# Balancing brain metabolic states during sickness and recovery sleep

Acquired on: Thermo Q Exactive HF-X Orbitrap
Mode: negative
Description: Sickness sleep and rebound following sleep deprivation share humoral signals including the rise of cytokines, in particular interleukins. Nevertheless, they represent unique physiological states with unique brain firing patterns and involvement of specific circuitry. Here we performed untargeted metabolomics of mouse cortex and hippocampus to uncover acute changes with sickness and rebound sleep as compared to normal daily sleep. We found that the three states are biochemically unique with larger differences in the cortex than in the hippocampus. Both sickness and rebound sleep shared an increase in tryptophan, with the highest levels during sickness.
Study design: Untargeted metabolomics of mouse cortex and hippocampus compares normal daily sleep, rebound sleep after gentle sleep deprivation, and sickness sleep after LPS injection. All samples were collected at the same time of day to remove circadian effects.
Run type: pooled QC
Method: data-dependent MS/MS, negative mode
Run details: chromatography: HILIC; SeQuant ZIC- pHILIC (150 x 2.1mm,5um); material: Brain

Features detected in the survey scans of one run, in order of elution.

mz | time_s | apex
101.0607 | 7 | 4.9e6
121.0294 | 7 | 4.4e6
91.0220 | 8 | 5.4e6
166.9935 | 8 | 8.7e5
91.0220 | 10 | 5.5e6
115.0763 | 10 | 5.3e6
115.0763 | 11 | 5.4e6
91.0220 | 13 | 5.5e6
87.0451 | 13 | 3.7e6
87.0450 | 20 | 3.8e6
106.0409 | 20 | 1.4e6
101.0607 | 21 | 4.6e6
123.0215 | 21 | 4.9e5
166.9935 | 22 | 9.8e5
101.0607 | 23 | 4.9e6
121.0294 | 25 | 4.6e6
93.0345 | 25 | 4.0e6
138.0195 | 27 | 3.8e6
143.1076 | 27 | 3.7e6
89.0244 | 27 | 1.7e6
91.0220 | 28 | 5.7e6
115.0763 | 28 | 5.5e6
151.0399 | 28 | 7.3e5
95.9801 | 28 | 5.0e5
112.9855 | 29 | 8.6e5
152.0352 | 32 | 4.7e5
91.0220 | 32 | 5.5e6
101.0607 | 32 | 4.6e6
121.0294 | 32 | 4.5e6
143.1076 | 33 | 3.7e6
91.0220 | 34 | 6.0e6
115.0763 | 34 | 5.6e6
101.0607 | 34 | 5.0e6
93.0345 | 34 | 4.1e6
87.0451 | 34 | 3.9e6
138.0195 | 34 | 3.8e6
84.0090 | 34 | 1.3e6
166.9935 | 34 | 1.0e6
129.0920 | 35 | 2.9e6
106.0410 | 35 | 2.6e6
85.0294 | 35 | 8.5e5
101.0607 | 38 | 4.8e6
115.0763 | 39 | 5.4e6
123.0215 | 39 | 4.9e5
95.9801 | 39 | 4.7e5
121.0294 | 40 | 4.5e6
106.0409 | 43 | 2.0e6
93.0345 | 45 | 4.4e6
84.0090 | 45 | 1.2e6
166.9935 | 45 | 1.0e6
112.9855 | 45 | 9.1e5
151.0399 | 45 | 7.8e5
85.0294 | 47 | 8.8e5
106.0410 | 49 | 2.3e6
84.0090 | 49 | 1.3e6
115.0763 | 50 | 5.5e6
101.0607 | 50 | 5.1e6
121.0294 | 50 | 4.9e6
87.0451 | 50 | 4.0e6
143.1076 | 50 | 4.0e6
138.0195 | 50 | 3.9e6
73.0294 | 50 | 2.5e6
106.0409 | 54 | 3.0e6
135.9450 | 54 | 2.2e6
109.0406 | 54 | 5.9e5
137.9404 | 54 | 8.6e5
128.0352 | 55 | 5.0e5
101.0607 | 56 | 4.9e6
112.9855 | 56 | 9.0e5
93.0345 | 57 | 4.1e6
129.0920 | 57 | 2.8e6
116.9284 | 57 | 1.6e6
138.0196 | 59 | 3.8e6
91.0220 | 60 | 5.8e6
121.0294 | 62 | 4.7e6
101.0607 | 63 | 5.2e6
138.0195 | 63 | 3.9e6
143.1076 | 63 | 3.9e6
129.0920 | 63 | 2.9e6
116.9284 | 64 | 3.4e6
137.9404 | 64 | 8.5e5
115.0763 | 66 | 5.5e6
93.0345 | 66 | 4.4e6
87.0451 | 66 | 4.1e6
106.0410 | 66 | 2.6e6
158.1266 | 66 | 5.2e5
123.0215 | 66 | 4.7e5
194.9058 | 67 | 1.2e6
83.0251 | 67 | 5.0e5
109.0406 | 68 | 5.2e5
91.0220 | 69 | 5.8e6
116.9284 | 69 | 4.6e6
121.0294 | 72 | 4.6e6
865.5039 | 72 | 5.4e5
412.9828 | 74 | 7.1e5
293.1792 | 75 | 4.6e6
534.9844 | 75 | 3.9e6
442.9933 | 75 | 2.4e6
473.2825 | 75 | 2.3e6
421.2265 | 75 | 8.8e5
309.1742 | 75 | 6.5e5
353.2154 | 75 | 5.8e5
282.2518 | 76 | 5.6e6
506.9893 | 76 | 2.7e6
513.2750 | 76 | 2.2e6
416.7609 | 76 | 2.2e6
788.5459 | 76 | 8.2e5
369.3007 | 76 | 7.4e5
277.1844 | 76 | 5.6e5
323.1685 | 76 | 4.7e5
885.5514 | 77 | 1.5e6
303.2226 | 77 | 1.4e6
786.5299 | 77 | 9.2e5
303.2420 | 77 | 7.9e5
857.5197 | 77 | 7.5e5
810.5306 | 77 | 6.8e5
309.1528 | 77 | 4.9e5
75.8091 | 77 | 1.6e6
301.2171 | 77 | 7.4e5
546.3203 | 77 | 6.9e5
467.3142 | 77 | 6.3e5
883.5350 | 77 | 6.3e5
283.1106 | 77 | 4.7e5
279.2330 | 78 | 4.9e6
253.2174 | 78 | 2.8e6
305.2481 | 78 | 1.9e6
75.8098 | 78 | 1.5e6
331.2641 | 78 | 1.4e6
309.2799 | 78 | 8.4e5
555.2728 | 78 | 8.1e5
267.2330 | 78 | 7.8e5
329.2485 | 78 | 6.5e5
255.2634 | 78 | 5.5e5
514.2783 | 78 | 5.2e5
116.9284 | 79 | 4.9e6
241.2172 | 79 | 1.5e6
509.2883 | 79 | 1.1e6
255.2403 | 79 | 9.6e5
255.2012 | 79 | 8.6e5
269.2123 | 79 | 7.8e5
304.7759 | 79 | 6.2e5
301.7014 | 79 | 6.2e5
447.1342 | 79 | 5.8e5
307.2641 | 79 | 5.2e5
227.2017 | 80 | 5.6e6
270.2075 | 80 | 5.4e6
87.0450 | 80 | 4.6e6
248.0800 | 80 | 1.7e6
303.1923 | 80 | 7.4e5
271.2278 | 80 | 7.0e5
213.1860 | 80 | 5.8e5
726.5450 | 80 | 5.2e5
277.1807 | 81 | 2.2e6
766.5404 | 81 | 1.9e6
774.5457 | 81 | 1.3e6
772.5297 | 81 | 7.7e5
738.5090 | 81 | 7.3e5
255.1979 | 81 | 5.7e5
269.1393 | 81 | 4.9e5
199.1703 | 81 | 5.2e6
746.5143 | 81 | 2.6e6
762.5089 | 81 | 2.6e6
790.5405 | 81 | 2.3e6
764.5253 | 81 | 8.2e5
750.5452 | 81 | 7.3e5
788.5243 | 81 | 7.0e5
722.5137 | 81 | 6.7e5
347.2101 | 82 | 3.9e6
283.2513 | 83 | 3.5e6
106.0410 | 83 | 3.4e6
697.2919 | 83 | 2.8e6
165.0407 | 83 | 1.9e6
83.0250 | 83 | 7.3e5
313.0785 | 83 | 7.1e5
109.0406 | 83 | 7.1e5
299.2018 | 83 | 6.3e5
77.2715 | 83 | 4.9e5
239.0596 | 84 | 1.4e6
711.4235 | 84 | 1.3e6
339.3267 | 84 | 1.1e6
283.2542 | 85 | 5.6e6
223.0282 | 85 | 1.2e6
867.5594 | 85 | 7.0e5
283.3008 | 86 | 4.3e6
283.2481 | 86 | 1.7e6
283.2452 | 86 | 1.0e6
255.1989 | 86 | 8.1e5
870.5873 | 86 | 5.8e5
101.0607 | 86 | 5.6e6
311.2954 | 86 | 4.0e6
133.0657 | 86 | 2.1e6
255.2265 | 86 | 1.1e6
286.2716 | 86 | 5.2e5
371.2802 | 86 | 4.7e5
283.2252 | 87 | 5.4e6
283.2927 | 87 | 1.5e6
283.2372 | 87 | 1.4e6
255.2408 | 87 | 1.1e6
866.5564 | 87 | 1.1e6
283.3499 | 87 | 9.2e5
283.2960 | 87 | 9.2e5
568.2681 | 87 | 9.2e5
822.5783 | 87 | 6.8e5
699.4974 | 87 | 6.7e5
401.2906 | 88 | 4.0e6
842.5563 | 88 | 1.3e6
297.2799 | 88 | 8.1e5
619.2891 | 88 | 4.9e5
269.2485 | 89 | 3.6e6
297.2432 | 89 | 3.5e6
71.0677 | 89 | 1.9e6
71.0683 | 89 | 1.7e6
284.2579 | 89 | 1.6e6
145.0504 | 89 | 1.1e6
715.6104 | 89 | 9.8e5
282.2444 | 89 | 5.9e5
282.3206 | 89 | 5.4e5
552.2734 | 89 | 5.3e5
820.5723 | 90 | 5.1e6
85.0294 | 90 | 2.0e6
205.1596 | 90 | 1.4e6
299.2587 | 90 | 1.3e6
284.3051 | 90 | 1.1e6
282.3181 | 90 | 6.4e5
792.5414 | 90 | 5.9e5
724.5992 | 90 | 5.7e5
693.4122 | 90 | 5.6e5
848.6031 | 90 | 4.6e5
91.0220 | 90 | 5.5e6
283.2760 | 90 | 2.1e6
314.2698 | 90 | 1.3e6
283.2892 | 90 | 1.1e6
403.3064 | 90 | 1.0e6
285.1259 | 90 | 8.5e5
417.3220 | 90 | 7.6e5
794.5556 | 90 | 5.1e5
101.0606 | 91 | 5.8e6
115.0763 | 91 | 5.6e6
133.0657 | 91 | 3.6e6
281.8814 | 91 | 3.2e6
284.6571 | 91 | 3.2e6
171.1390 | 91 | 2.8e6
284.2860 | 91 | 1.9e6
329.2694 | 91 | 1.2e6
70.5710 | 91 | 1.1e6
843.5593 | 91 | 8.3e5
282.8774 | 91 | 6.6e5
285.6676 | 91 | 6.3e5
254.0502 | 91 | 6.1e5
283.2421 | 91 | 5.9e5
310.3113 | 91 | 5.4e5
185.1182 | 91 | 5.1e5
296.2593 | 92 | 3.1e6
723.5956 | 92 | 1.4e6
393.2776 | 92 | 1.3e6
344.2805 | 92 | 1.2e6
326.2701 | 92 | 1.1e6
283.3525 | 92 | 7.2e5
373.2594 | 92 | 6.1e5
186.1134 | 92 | 6.1e5
256.4241 | 92 | 5.7e5
298.2748 | 93 | 2.0e6
457.1868 | 93 | 9.1e5
219.1026 | 93 | 8.3e5
283.1786 | 93 | 6.6e5
284.2545 | 93 | 6.6e5
298.2465 | 93 | 6.5e5
255.2211 | 93 | 5.3e5
143.1076 | 94 | 5.1e6
182.9640 | 94 | 4.8e6
129.0920 | 94 | 3.1e6
97.0294 | 94 | 1.2e6
189.0919 | 94 | 7.8e5
286.2742 | 94 | 7.0e5
771.5060 | 94 | 6.4e5
528.3094 | 94 | 5.7e5
101.0607 | 95 | 5.4e6
242.1762 | 95 | 3.3e6
280.2650 | 95 | 1.2e6
70.5716 | 95 | 9.7e5
93.0344 | 95 | 4.4e6
87.0450 | 95 | 4.1e6
155.1076 | 95 | 6.9e5
312.2543 | 96 | 7.6e5
524.2781 | 97 | 5.8e6
143.1076 | 97 | 4.1e6
171.1026 | 97 | 1.4e6
185.0276 | 97 | 1.2e6
226.1812 | 97 | 8.7e5
464.3143 | 98 | 6.1e5
282.2906 | 98 | 5.9e5
127.0763 | 98 | 4.9e5
431.2285 | 98 | 4.7e5
112.9855 | 99 | 4.2e6
73.0294 | 99 | 2.6e6
462.2990 | 99 | 2.1e6
457.2263 | 99 | 1.9e6
241.0845 | 99 | 6.7e5
214.0542 | 99 | 5.0e5
283.2569 | 99 | 3.8e6
500.2783 | 99 | 2.5e6
480.3094 | 99 | 2.2e6
478.2937 | 99 | 2.2e6
283.2898 | 99 | 7.7e5
113.0607 | 99 | 7.1e5
215.1105 | 99 | 6.2e5
101.0606 | 100 | 5.0e6
436.2830 | 100 | 6.7e5
228.1604 | 100 | 5.1e5
155.0713 | 100 | 4.7e5
109.0406 | 101 | 1.4e6
166.9935 | 101 | 1.2e6
92.0253 | 101 | 9.2e5
199.7695 | 101 | 5.5e5
284.2778 | 101 | 4.9e5
93.0345 | 102 | 4.4e6
70.8175 | 102 | 3.2e6
134.8945 | 102 | 2.8e6
300.1814 | 102 | 2.0e6
452.2782 | 102 | 1.7e6
357.2031 | 102 | 1.2e6
255.2268 | 102 | 6.3e5
301.1207 | 102 | 5.2e5
99.0451 | 103 | 5.8e5
463.2831 | 103 | 5.7e5
604.3260 | 104 | 5.3e5
582.3415 | 105 | 3.7e6
437.2672 | 105 | 2.1e6
157.0869 | 105 | 1.0e6
520.3408 | 105 | 6.6e5
483.2224 | 105 | 6.0e5
522.3563 | 105 | 5.2e5
149.0606 | 105 | 5.1e5
435.2513 | 106 | 5.8e6
584.3574 | 106 | 2.6e6
171.0121 | 106 | 2.4e6
254.1163 | 106 | 2.0e6
461.2673 | 106 | 8.6e5
202.1084 | 106 | 6.0e5
134.8946 | 106 | 2.6e6
117.9286 | 106 | 2.4e6
494.3253 | 106 | 2.2e6
131.0713 | 106 | 1.4e6
214.1449 | 106 | 5.9e5
206.0822 | 106 | 5.6e5
152.9957 | 106 | 5.3e5
143.1076 | 107 | 4.1e6
464.2782 | 107 | 1.3e6
151.0399 | 107 | 1.3e6
172.0979 | 107 | 7.5e5
468.2493 | 107 | 5.5e5
180.0192 | 107 | 5.3e5
237.1244 | 108 | 5.2e6
115.0399 | 108 | 1.5e6
261.1344 | 108 | 1.5e6
135.0451 | 108 | 1.3e6
129.0556 | 108 | 1.1e6
222.0263 | 108 | 9.5e5
172.1342 | 108 | 6.3e5
236.1057 | 108 | 6.1e5
185.0818 | 108 | 5.7e5
127.0399 | 108 | 4.9e5
121.0294 | 109 | 5.9e6
87.0451 | 109 | 5.5e6
101.0607 | 109 | 5.5e6
85.0295 | 109 | 4.0e6
103.0400 | 109 | 1.9e6
186.1135 | 109 | 9.1e5
201.1132 | 109 | 8.4e5
143.0712 | 109 | 7.3e5
378.2414 | 109 | 7.0e5
156.0666 | 109 | 6.3e5
143.0349 | 109 | 6.1e5
173.0454 | 109 | 5.8e5
310.1296 | 109 | 5.6e5
359.0303 | 109 | 5.6e5
170.0822 | 109 | 5.4e5
158.0822 | 109 | 5.3e5
469.1006 | 109 | 5.2e5
137.0356 | 109 | 5.0e5
297.1343 | 109 | 4.9e5
159.0662 | 109 | 4.8e5
123.0563 | 110 | 1.2e6
244.1190 | 110 | 7.7e5
133.9917 | 110 | 5.7e5
202.0387 | 110 | 5.2e5
123.0216 | 111 | 3.2e6
179.0114 | 111 | 1.5e6
156.9460 | 111 | 1.3e6
96.9695 | 111 | 1.2e6
78.9590 | 111 | 1.1e6
128.0352 | 111 | 1.0e6
187.0975 | 111 | 8.7e5
237.0915 | 111 | 5.7e5
87.0087 | 111 | 5.6e5
169.0982 | 111 | 3.6e6
188.0928 | 111 | 1.7e6
170.9968 | 111 | 9.7e5
86.9747 | 111 | 6.8e5
171.0662 | 111 | 6.6e5
